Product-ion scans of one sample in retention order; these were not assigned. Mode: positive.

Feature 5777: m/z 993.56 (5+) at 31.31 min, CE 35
699.19 -> 23
700.73 -> 46
755.76 -> 18
764.34 -> 27
765.00 -> 23
820.90 -> 19
821.61 -> 23
892.61 -> 16
912.04 -> 21
918.10 -> 21
934.70 -> 33
944.78 -> 31
949.14 -> 40
949.99 -> 24
1048.22 -> 56
1049.16 -> 28
1064.69 -> 32
1104.74 -> 100
1105.78 -> 32
1106.93 -> 26
1107.72 -> 37
1144.77 -> 23
1189.32 -> 16
1236.26 -> 25
1273.83 -> 43
1274.60 -> 32
1376.49 -> 42
1377.36 -> 18

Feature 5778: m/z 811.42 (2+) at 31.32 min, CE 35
308.16 -> 4
666.09 -> 42
666.89 -> 9
679.72 -> 64
680.45 -> 76
681.48 -> 4
722.35 -> 17
723.09 -> 21
727.30 -> 5
728.00 -> 9
736.27 -> 100
736.88 -> 78
737.52 -> 29
787.84 -> 16
788.48 -> 18
793.54 -> 12
794.46 -> 4
994.31 -> 8
995.49 -> 6
1065.39 -> 16
1066.34 -> 10
1067.31 -> 4
1164.48 -> 37
1165.46 -> 23
1166.48 -> 8
1221.43 -> 18
1222.48 -> 16
1223.47 -> 4

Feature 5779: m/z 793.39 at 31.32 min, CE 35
233.50 -> 9
239.09 -> 10
245.13 -> 11
275.09 -> 14
287.27 -> 13
291.63 -> 9
305.36 -> 14
307.22 -> 64
309.18 -> 10
313.24 -> 13
323.09 -> 27
325.34 -> 18
335.18 -> 13
337.24 -> 23
341.32 -> 34
347.37 -> 21
349.35 -> 20
359.17 -> 17
361.23 -> 13
373.19 -> 16
377.38 -> 15
391.25 -> 31
403.19 -> 15
415.26 -> 84
433.20 -> 82
451.33 -> 100
469.27 -> 74
613.25 -> 21

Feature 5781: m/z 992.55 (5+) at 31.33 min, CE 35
700.44 -> 33
736.75 -> 14
755.70 -> 31
764.28 -> 26
764.99 -> 28
820.97 -> 41
849.49 -> 21
892.58 -> 26
918.19 -> 26
934.61 -> 55
944.55 -> 44
949.05 -> 29
998.61 -> 15
1048.01 -> 46
1048.78 -> 34
1064.75 -> 40
1104.65 -> 100
1105.66 -> 21
1107.17 -> 57
1144.71 -> 32
1188.26 -> 18
1206.96 -> 17
1207.62 -> 18
1235.45 -> 17
1236.13 -> 31
1273.79 -> 53
1375.99 -> 18
1376.70 -> 32

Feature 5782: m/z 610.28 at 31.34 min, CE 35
174.16 -> 3
195.10 -> 17
224.27 -> 4
236.18 -> 8
365.21 -> 13
366.19 -> 3
368.09 -> 11
397.20 -> 92
398.32 -> 20
434.18 -> 4
436.17 -> 12
448.14 -> 100
449.12 -> 23
577.24 -> 23
578.27 -> 8
592.21 -> 3

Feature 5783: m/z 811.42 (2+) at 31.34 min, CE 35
308.24 -> 4
665.81 -> 13
666.48 -> 16
680.02 -> 70
680.89 -> 13
722.59 -> 18
723.48 -> 3
727.69 -> 6
736.53 -> 100
737.36 -> 20
788.08 -> 18
788.94 -> 4
793.08 -> 7
794.02 -> 5
994.37 -> 4
995.44 -> 3
1065.36 -> 10
1066.40 -> 6
1164.44 -> 20
1165.48 -> 14
1166.52 -> 5
1221.50 -> 11
1222.48 -> 8
1223.53 -> 3

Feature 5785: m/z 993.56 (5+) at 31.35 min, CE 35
700.46 -> 53
756.01 -> 30
764.59 -> 77
821.06 -> 51
892.57 -> 25
911.85 -> 27
917.87 -> 20
935.13 -> 24
944.74 -> 48
949.01 -> 27
949.66 -> 28
1048.22 -> 100
1048.99 -> 25
1064.68 -> 43
1065.52 -> 22
1104.49 -> 62
1105.18 -> 92
1107.17 -> 72
1144.79 -> 24
1145.47 -> 27
1188.79 -> 34
1207.53 -> 20
1235.76 -> 37
1236.55 -> 25
1245.59 -> 22
1274.29 -> 64
1376.47 -> 56
1377.39 -> 35

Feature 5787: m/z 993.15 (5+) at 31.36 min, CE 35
699.00 -> 12
700.31 -> 29
700.93 -> 18
755.74 -> 12
764.33 -> 25
765.02 -> 19
821.02 -> 30
877.50 -> 11
892.57 -> 20
912.19 -> 13
917.83 -> 14
934.56 -> 30
944.60 -> 28
949.28 -> 35
1048.22 -> 64
1064.72 -> 31
1104.72 -> 100
1105.62 -> 20
1106.90 -> 22
1107.55 -> 30
1114.35 -> 18
1144.55 -> 11
1188.69 -> 17
1207.31 -> 20
1235.80 -> 27
1273.62 -> 30
1274.32 -> 23
1376.39 -> 47

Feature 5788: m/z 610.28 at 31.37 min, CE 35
174.15 -> 3
195.11 -> 18
224.23 -> 3
236.27 -> 10
365.14 -> 14
366.17 -> 4
368.17 -> 13
397.19 -> 98
398.19 -> 25
434.20 -> 4
436.16 -> 12
448.15 -> 100
449.24 -> 25
577.25 -> 23
578.18 -> 10
592.20 -> 4

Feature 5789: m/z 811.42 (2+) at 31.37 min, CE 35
308.33 -> 3
665.75 -> 12
666.44 -> 15
680.03 -> 70
680.94 -> 15
722.66 -> 20
723.55 -> 6
727.72 -> 5
736.56 -> 100
737.45 -> 14
788.13 -> 17
788.88 -> 3
792.64 -> 3
793.30 -> 5
794.02 -> 4
994.36 -> 5
1065.35 -> 8
1066.35 -> 7
1164.48 -> 21
1165.51 -> 16
1166.46 -> 3
1221.50 -> 10
1222.47 -> 9

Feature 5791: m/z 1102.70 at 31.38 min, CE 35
339.12 -> 7
391.20 -> 3
485.29 -> 16
486.24 -> 17
487.25 -> 6
504.20 -> 3
536.35 -> 4
599.47 -> 3
607.25 -> 11
608.27 -> 10
633.08 -> 6
637.55 -> 3
638.39 -> 3
647.28 -> 27
648.30 -> 22
665.23 -> 76
666.21 -> 100
835.22 -> 5
860.45 -> 4
892.37 -> 6
893.31 -> 12
971.49 -> 6
989.57 -> 3
1044.41 -> 29
1074.42 -> 5
1083.77 -> 11
1084.59 -> 31

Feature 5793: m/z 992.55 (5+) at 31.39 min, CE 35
698.97 -> 17
700.51 -> 56
756.07 -> 29
764.51 -> 84
821.09 -> 57
849.58 -> 28
878.00 -> 20
892.75 -> 30
918.15 -> 29
934.66 -> 37
944.71 -> 98
949.02 -> 39
949.65 -> 19
1048.14 -> 89
1064.68 -> 46
1104.48 -> 78
1105.15 -> 100
1107.03 -> 39
1107.76 -> 29
1114.39 -> 22
1144.99 -> 44
1188.80 -> 41
1207.16 -> 23
1235.74 -> 38
1273.89 -> 67
1274.66 -> 27
1366.87 -> 18
1376.39 -> 80

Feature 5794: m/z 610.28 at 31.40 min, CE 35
174.08 -> 4
195.09 -> 18
236.08 -> 10
365.21 -> 13
366.31 -> 5
368.18 -> 10
369.06 -> 4
397.24 -> 93
398.31 -> 27
436.03 -> 15
448.21 -> 100
449.29 -> 24
577.20 -> 24
578.24 -> 9
592.20 -> 3

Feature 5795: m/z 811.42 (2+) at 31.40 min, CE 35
666.07 -> 21
666.92 -> 4
679.76 -> 31
680.42 -> 38
722.65 -> 16
727.58 -> 5
736.55 -> 100
737.46 -> 18
788.13 -> 13
788.93 -> 3
793.16 -> 7
793.99 -> 3
994.33 -> 5
1065.34 -> 7
1066.39 -> 7
1164.44 -> 17
1165.48 -> 13
1166.46 -> 4
1221.46 -> 10
1222.46 -> 7
1223.60 -> 3

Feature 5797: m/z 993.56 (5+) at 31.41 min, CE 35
700.77 -> 57
764.37 -> 51
765.13 -> 25
821.12 -> 39
830.55 -> 20
892.76 -> 19
911.80 -> 24
918.39 -> 27
934.42 -> 27
935.23 -> 27
944.77 -> 54
949.16 -> 37
1047.96 -> 40
1048.77 -> 78
1064.75 -> 47
1104.51 -> 52
1105.20 -> 100
1106.39 -> 26
1107.19 -> 53
1107.97 -> 27
1114.30 -> 22
1189.37 -> 28
1207.37 -> 26
1235.80 -> 38
1236.54 -> 25
1274.32 -> 61
1376.40 -> 46
1377.15 -> 29

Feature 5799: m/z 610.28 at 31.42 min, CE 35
174.10 -> 3
195.12 -> 18
224.18 -> 3
236.17 -> 10
336.15 -> 3
365.24 -> 13
366.30 -> 5
368.14 -> 12
397.24 -> 100
398.24 -> 28
436.20 -> 14
448.23 -> 100
449.24 -> 24
577.22 -> 27
578.25 -> 9
592.28 -> 4

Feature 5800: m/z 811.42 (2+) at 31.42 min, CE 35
308.22 -> 3
665.77 -> 15
666.51 -> 17
679.73 -> 41
680.35 -> 48
681.02 -> 17
722.60 -> 22
723.45 -> 6
727.59 -> 9
728.51 -> 5
736.23 -> 53
737.00 -> 100
737.98 -> 4
788.02 -> 21
788.89 -> 5
792.83 -> 4
793.64 -> 9
994.44 -> 7
995.46 -> 4
1065.47 -> 11
1066.44 -> 9
1164.47 -> 24
1165.47 -> 17
1166.53 -> 6
1221.52 -> 15
1222.48 -> 12
1223.60 -> 4

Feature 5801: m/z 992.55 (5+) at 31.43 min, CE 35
699.13 -> 21
700.57 -> 61
736.81 -> 17
755.78 -> 32
764.56 -> 50
820.90 -> 28
821.73 -> 17
849.74 -> 17
892.37 -> 18
911.57 -> 22
918.02 -> 39
934.64 -> 56
944.68 -> 44
949.18 -> 70
1048.16 -> 90
1064.86 -> 41
1104.51 -> 100
1105.19 -> 90
1107.10 -> 71
1113.93 -> 19
1144.77 -> 27
1189.05 -> 20
1207.14 -> 38
1235.62 -> 40
1236.25 -> 26
1273.88 -> 65
1376.35 -> 61
1377.24 -> 25

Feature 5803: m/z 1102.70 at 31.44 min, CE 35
339.14 -> 9
340.19 -> 3
391.02 -> 5
392.34 -> 4
485.30 -> 16
486.23 -> 19
487.22 -> 6
504.25 -> 6
505.35 -> 3
515.28 -> 3
607.24 -> 8
608.25 -> 12
647.21 -> 25
648.31 -> 30
665.27 -> 78
666.34 -> 100
874.30 -> 4
875.46 -> 3
892.31 -> 10
893.21 -> 5
971.42 -> 6
989.45 -> 7
1043.87 -> 11
1044.50 -> 15
1074.48 -> 4
1084.45 -> 35

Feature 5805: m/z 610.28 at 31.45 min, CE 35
174.11 -> 4
195.14 -> 18
224.07 -> 3
236.25 -> 9
336.22 -> 3
365.21 -> 13
366.28 -> 5
368.18 -> 12
397.25 -> 97
398.21 -> 24
436.14 -> 12
448.21 -> 100
449.19 -> 25
577.24 -> 23
578.21 -> 8

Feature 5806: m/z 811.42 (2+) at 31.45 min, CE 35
666.06 -> 25
666.81 -> 4
680.02 -> 72
680.92 -> 13
722.69 -> 20
723.66 -> 4
727.67 -> 7
736.52 -> 100
737.53 -> 22
788.11 -> 15
788.91 -> 3
793.00 -> 8
793.96 -> 5
994.39 -> 8
1065.41 -> 9
1066.36 -> 8
1164.46 -> 22
1165.43 -> 17
1166.50 -> 4
1221.44 -> 12
1222.41 -> 9

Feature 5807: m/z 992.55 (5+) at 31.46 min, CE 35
699.24 -> 25
700.59 -> 51
756.01 -> 24
764.33 -> 55
765.01 -> 30
821.14 -> 54
892.60 -> 23
911.86 -> 28
917.95 -> 29
934.68 -> 40
944.74 -> 68
949.16 -> 44
1048.16 -> 85
1049.02 -> 20
1064.70 -> 40
1104.45 -> 69
1105.07 -> 100
1106.43 -> 16
1107.41 -> 70
1144.66 -> 32
1188.51 -> 17
1207.12 -> 28
1208.08 -> 18
1235.85 -> 38
1236.56 -> 20
1273.88 -> 64
1376.29 -> 57
1377.07 -> 20

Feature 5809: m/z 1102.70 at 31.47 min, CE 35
339.06 -> 9
340.19 -> 4
485.37 -> 21
486.32 -> 24
487.30 -> 5
504.24 -> 5
505.28 -> 6
514.33 -> 4
598.42 -> 4
607.31 -> 14
608.15 -> 8
633.15 -> 5
637.96 -> 6
647.23 -> 27
648.20 -> 28
665.28 -> 100
666.24 -> 98
746.46 -> 5
874.70 -> 4
891.40 -> 5
892.39 -> 11
893.34 -> 7
971.40 -> 10
989.41 -> 10
1043.37 -> 10
1044.44 -> 23
1083.48 -> 12
1084.61 -> 47

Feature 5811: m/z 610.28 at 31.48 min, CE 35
195.10 -> 16
236.27 -> 9
365.20 -> 14
366.31 -> 4
368.18 -> 13
397.22 -> 94
398.24 -> 23
436.19 -> 13
448.18 -> 100
449.21 -> 20
577.26 -> 22
578.41 -> 7
592.27 -> 3

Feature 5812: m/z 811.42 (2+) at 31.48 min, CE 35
308.24 -> 4
657.56 -> 3
665.79 -> 16
666.50 -> 21
671.16 -> 3
680.03 -> 100
680.98 -> 16
722.33 -> 14
723.07 -> 17
727.62 -> 6
736.31 -> 72
736.97 -> 91
788.07 -> 26
788.90 -> 6
792.73 -> 5
793.53 -> 10
994.37 -> 5
995.53 -> 7
1065.39 -> 14
1066.39 -> 11
1067.47 -> 3
1164.52 -> 31
1165.46 -> 20
1166.41 -> 6
1221.52 -> 14
1222.51 -> 11
1223.49 -> 4

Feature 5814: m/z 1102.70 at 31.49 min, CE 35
339.15 -> 7
372.35 -> 4
391.28 -> 4
392.24 -> 4
485.28 -> 20
486.34 -> 22
487.29 -> 6
504.17 -> 6
505.24 -> 5
514.27 -> 4
607.16 -> 10
608.23 -> 10
647.22 -> 25
648.29 -> 31
665.25 -> 91
666.33 -> 100
746.07 -> 4
835.38 -> 3
874.41 -> 4
892.14 -> 8
893.23 -> 8
971.45 -> 5
988.85 -> 6
989.66 -> 3
1043.74 -> 8
1044.53 -> 21
1083.98 -> 18
1084.59 -> 26

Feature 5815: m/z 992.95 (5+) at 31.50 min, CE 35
699.36 -> 12
700.51 -> 34
756.15 -> 20
764.37 -> 31
821.06 -> 35
892.66 -> 19
911.50 -> 20
917.95 -> 15
934.55 -> 27
944.49 -> 38
949.16 -> 35
1048.13 -> 58
1049.11 -> 15
1064.38 -> 13
1065.02 -> 27
1104.69 -> 100
1105.58 -> 13
1107.04 -> 39
1144.50 -> 12
1145.12 -> 11
1188.81 -> 20
1207.09 -> 16
1235.55 -> 16
1236.29 -> 26
1245.22 -> 10
1273.77 -> 46
1274.63 -> 11
1376.46 -> 46

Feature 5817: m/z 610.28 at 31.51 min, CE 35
174.09 -> 4
195.07 -> 18
236.11 -> 9
365.24 -> 14
366.20 -> 5
368.17 -> 10
397.20 -> 94
398.31 -> 24
436.10 -> 15
448.18 -> 100
449.18 -> 27
577.24 -> 21
578.21 -> 10

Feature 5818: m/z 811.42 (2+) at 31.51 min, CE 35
308.31 -> 6
456.26 -> 3
666.06 -> 32
666.94 -> 8
671.17 -> 4
679.99 -> 89
680.95 -> 21
722.61 -> 30
723.53 -> 5
728.02 -> 9
736.29 -> 56
736.94 -> 100
780.30 -> 4
788.09 -> 29
788.90 -> 5
793.04 -> 9
794.08 -> 6
994.35 -> 8
995.41 -> 6
1065.39 -> 12
1066.43 -> 10
1164.53 -> 33
1165.54 -> 19
1166.55 -> 5
1221.46 -> 11
1222.47 -> 12
1223.48 -> 3

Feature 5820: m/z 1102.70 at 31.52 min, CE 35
339.14 -> 7
391.27 -> 5
485.39 -> 18
486.21 -> 17
487.18 -> 6
504.16 -> 4
505.35 -> 4
514.30 -> 3
515.28 -> 4
607.30 -> 10
608.31 -> 11
647.23 -> 22
648.30 -> 26
665.23 -> 65
666.35 -> 100
875.56 -> 3
892.25 -> 9
893.34 -> 8
971.37 -> 9
989.52 -> 5
1043.34 -> 8
1044.27 -> 22
1083.64 -> 9
1084.56 -> 35

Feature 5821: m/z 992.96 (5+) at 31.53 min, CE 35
699.02 -> 18
700.32 -> 42
736.82 -> 18
756.04 -> 16
764.54 -> 42
820.97 -> 27
821.66 -> 17
830.38 -> 21
892.44 -> 20
911.58 -> 28
917.82 -> 19
934.66 -> 36
944.69 -> 33
949.01 -> 29
1048.14 -> 47
1064.72 -> 41
1104.74 -> 100
1107.23 -> 39
1114.13 -> 16
1144.83 -> 30
1187.35 -> 17
1188.73 -> 31
1207.24 -> 28
1235.45 -> 27
1236.15 -> 21
1273.87 -> 58
1376.01 -> 20
1376.85 -> 34

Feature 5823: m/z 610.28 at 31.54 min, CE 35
174.11 -> 3
195.10 -> 18
236.11 -> 10
336.22 -> 3
365.21 -> 13
366.24 -> 7
368.18 -> 10
397.21 -> 98
398.27 -> 25
436.05 -> 13
448.17 -> 100
449.29 -> 25
577.25 -> 23
578.24 -> 11

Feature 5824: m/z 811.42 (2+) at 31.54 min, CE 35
666.05 -> 25
666.97 -> 5
671.38 -> 3
679.79 -> 30
680.40 -> 43
681.30 -> 3
722.62 -> 15
723.58 -> 5
727.89 -> 9
736.59 -> 100
737.46 -> 17
787.71 -> 6
788.48 -> 13
793.11 -> 8
793.95 -> 4
994.38 -> 5
1065.44 -> 8
1066.50 -> 5
1164.48 -> 18
1165.48 -> 11
1166.53 -> 5
1221.54 -> 10
1222.52 -> 8

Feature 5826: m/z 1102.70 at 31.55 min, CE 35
339.22 -> 8
372.35 -> 5
485.21 -> 16
486.19 -> 22
487.15 -> 6
504.12 -> 7
505.28 -> 4
536.48 -> 3
607.32 -> 12
608.42 -> 13
632.19 -> 4
647.23 -> 22
648.33 -> 26
665.24 -> 79
666.34 -> 100
833.96 -> 3
835.08 -> 3
891.49 -> 6
892.36 -> 8
893.35 -> 8
971.44 -> 6
989.23 -> 6
1043.40 -> 3
1044.41 -> 20
1083.96 -> 14
1084.73 -> 29

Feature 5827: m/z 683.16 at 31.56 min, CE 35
260.07 -> 4
298.08 -> 6
315.09 -> 7
316.16 -> 4
331.12 -> 100
353.10 -> 3

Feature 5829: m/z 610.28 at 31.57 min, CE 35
174.11 -> 4
195.16 -> 19
224.07 -> 3
236.16 -> 10
365.22 -> 14
366.30 -> 5
368.17 -> 10
369.23 -> 3
397.20 -> 89
398.25 -> 28
434.21 -> 4
436.23 -> 11
448.13 -> 100
449.19 -> 27
577.23 -> 19
578.26 -> 9
592.10 -> 3

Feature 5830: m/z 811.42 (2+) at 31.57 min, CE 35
665.81 -> 11
666.51 -> 16
679.72 -> 31
680.45 -> 50
722.39 -> 7
722.99 -> 13
727.95 -> 4
736.60 -> 100
737.45 -> 19
788.12 -> 16
788.99 -> 4
792.77 -> 3
793.53 -> 6
994.31 -> 5
995.36 -> 3
1065.39 -> 8
1066.46 -> 7
1164.45 -> 20
1165.47 -> 15
1166.42 -> 5
1221.51 -> 9
1222.50 -> 9

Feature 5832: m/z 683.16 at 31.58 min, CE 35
260.06 -> 4
298.09 -> 5
315.13 -> 7
316.21 -> 4
331.06 -> 100
353.08 -> 4

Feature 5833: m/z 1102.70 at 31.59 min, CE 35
339.15 -> 11
372.23 -> 6
391.32 -> 4
485.17 -> 20
486.18 -> 18
487.16 -> 7
504.28 -> 6
505.28 -> 4
514.21 -> 4
537.05 -> 4
607.23 -> 7
608.36 -> 11
633.32 -> 4
647.23 -> 34
648.21 -> 26
665.21 -> 100
666.22 -> 92
745.29 -> 4
891.63 -> 4
892.54 -> 7
893.24 -> 4
971.40 -> 4
988.40 -> 5
989.47 -> 6
1043.29 -> 8
1044.38 -> 25
1083.51 -> 7
1084.48 -> 34

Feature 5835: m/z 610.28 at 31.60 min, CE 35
174.18 -> 4
195.15 -> 17
224.11 -> 3
236.16 -> 9
365.20 -> 16
366.23 -> 4
368.18 -> 13
397.15 -> 97
398.19 -> 27
436.19 -> 14
448.17 -> 100
449.26 -> 25
577.23 -> 24
578.21 -> 8

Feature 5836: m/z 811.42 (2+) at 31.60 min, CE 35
308.23 -> 3
538.31 -> 3
665.81 -> 18
666.48 -> 22
671.23 -> 3
679.79 -> 64
680.48 -> 68
681.55 -> 4
722.60 -> 30
723.52 -> 4
727.91 -> 13
736.27 -> 85
736.99 -> 100
737.88 -> 6
788.11 -> 25
789.03 -> 8
792.69 -> 4
793.55 -> 11
994.32 -> 8
995.32 -> 6
1065.35 -> 14
1066.37 -> 7
1164.47 -> 34
1165.48 -> 22
1166.42 -> 8
1221.46 -> 17
1222.49 -> 13
1223.48 -> 6

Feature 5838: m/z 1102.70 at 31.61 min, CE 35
339.16 -> 10
372.39 -> 5
391.34 -> 6
485.32 -> 24
486.24 -> 27
487.29 -> 7
504.25 -> 8
505.41 -> 4
514.31 -> 8
536.74 -> 5
607.30 -> 14
608.40 -> 15
632.33 -> 6
633.30 -> 5
647.23 -> 25
648.24 -> 27
665.20 -> 100
666.24 -> 96
860.27 -> 6
874.19 -> 4
892.36 -> 8
893.31 -> 7
970.91 -> 4
989.47 -> 6
1043.42 -> 12
1044.36 -> 30
1083.53 -> 13
1084.59 -> 42

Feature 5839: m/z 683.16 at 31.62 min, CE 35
260.12 -> 3
298.08 -> 5
315.06 -> 7
316.04 -> 5
331.12 -> 100
353.07 -> 4

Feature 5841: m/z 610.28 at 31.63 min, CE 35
174.29 -> 3
195.09 -> 18
236.24 -> 10
365.20 -> 13
366.22 -> 5
368.14 -> 11
397.16 -> 87
398.21 -> 23
436.08 -> 12
448.14 -> 100
449.13 -> 23
577.23 -> 20
578.22 -> 8
592.20 -> 3

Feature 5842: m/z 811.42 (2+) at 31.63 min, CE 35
666.04 -> 22
666.93 -> 4
680.06 -> 80
680.96 -> 10
722.32 -> 8
723.04 -> 15
727.60 -> 6
728.50 -> 4
736.56 -> 100
737.36 -> 21
787.79 -> 9
788.49 -> 11
793.69 -> 7
994.40 -> 4
995.35 -> 3
1065.35 -> 8
1066.38 -> 6
1164.42 -> 20
1165.43 -> 17
1166.45 -> 5
1221.53 -> 11
1222.49 -> 9
1223.45 -> 3

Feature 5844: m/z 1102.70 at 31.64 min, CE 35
339.09 -> 6
391.26 -> 6
485.33 -> 13
486.27 -> 22
487.35 -> 8
504.26 -> 5
514.28 -> 4
515.32 -> 3
598.41 -> 4
607.30 -> 10
608.24 -> 10
633.34 -> 4
638.49 -> 3
647.30 -> 18
648.33 -> 32
665.26 -> 73
666.26 -> 100
859.44 -> 3
860.33 -> 4
892.12 -> 7
893.03 -> 4
971.40 -> 4
989.40 -> 6
1043.64 -> 4
1044.44 -> 20
1074.59 -> 4
1083.61 -> 6
1084.59 -> 36

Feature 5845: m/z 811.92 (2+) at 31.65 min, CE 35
308.21 -> 4
666.18 -> 26
666.82 -> 9
667.49 -> 3
671.68 -> 3
680.22 -> 70
680.99 -> 41
723.02 -> 28
727.83 -> 4
728.71 -> 6
736.76 -> 100
737.44 -> 71
788.28 -> 13
788.99 -> 15
793.59 -> 10
794.40 -> 4
994.36 -> 4
995.39 -> 6
1065.45 -> 7
1066.43 -> 11
1067.42 -> 6
1164.41 -> 9
1165.47 -> 31
1166.51 -> 15
1167.53 -> 3
1221.52 -> 7
1222.52 -> 14
1223.47 -> 9

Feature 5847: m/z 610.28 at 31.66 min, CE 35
174.19 -> 4
195.09 -> 16
224.13 -> 3
236.18 -> 10
365.22 -> 14
366.30 -> 5
368.16 -> 11
397.25 -> 98
398.29 -> 25
434.13 -> 3
436.14 -> 11
448.18 -> 100
449.18 -> 23
577.23 -> 23
578.22 -> 9
592.23 -> 4

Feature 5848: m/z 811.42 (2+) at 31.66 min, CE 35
308.20 -> 4
456.13 -> 3
666.07 -> 36
666.96 -> 6
679.77 -> 43
680.46 -> 70
722.56 -> 24
723.44 -> 7
727.86 -> 11
736.23 -> 80
736.93 -> 100
788.09 -> 27
788.94 -> 6
792.67 -> 6
793.51 -> 9
794.40 -> 3
994.30 -> 4
995.43 -> 4
1065.55 -> 13
1066.44 -> 8
1067.42 -> 3
1164.45 -> 29
1165.44 -> 20
1166.51 -> 7
1221.45 -> 14
1222.45 -> 12
1223.51 -> 4

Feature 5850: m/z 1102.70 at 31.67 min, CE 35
339.20 -> 8
372.32 -> 4
485.39 -> 22
486.22 -> 18
487.24 -> 3
504.32 -> 4
505.36 -> 4
514.13 -> 4
607.27 -> 6
608.32 -> 8
632.29 -> 4
633.24 -> 5
647.12 -> 18
648.20 -> 27
665.23 -> 70
666.25 -> 100
835.32 -> 6
860.35 -> 4
874.32 -> 4
875.20 -> 4
892.35 -> 8
893.25 -> 7
971.22 -> 5
989.31 -> 6
1043.39 -> 3
1044.34 -> 25
1074.49 -> 4
1084.36 -> 47

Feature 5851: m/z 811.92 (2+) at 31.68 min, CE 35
308.27 -> 4
626.31 -> 3
666.25 -> 31
666.98 -> 16
671.49 -> 6
680.13 -> 73
680.93 -> 50
723.04 -> 26
723.89 -> 4
727.75 -> 5
728.51 -> 9
736.74 -> 100
737.46 -> 78
788.52 -> 30
789.44 -> 5
793.26 -> 6
793.98 -> 15
995.43 -> 6
1065.43 -> 7
1066.43 -> 14
1067.45 -> 7
1164.47 -> 12
1165.48 -> 32
1166.46 -> 16
1221.51 -> 6
1222.45 -> 15
1223.40 -> 9
1224.48 -> 3

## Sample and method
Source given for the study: Spinacia oleracea
MS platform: LTQ-FT (Thermo Fisher Scientific)
Sample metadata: tissue: leaf; treatment: normal film; organism: Spinacia oleracea
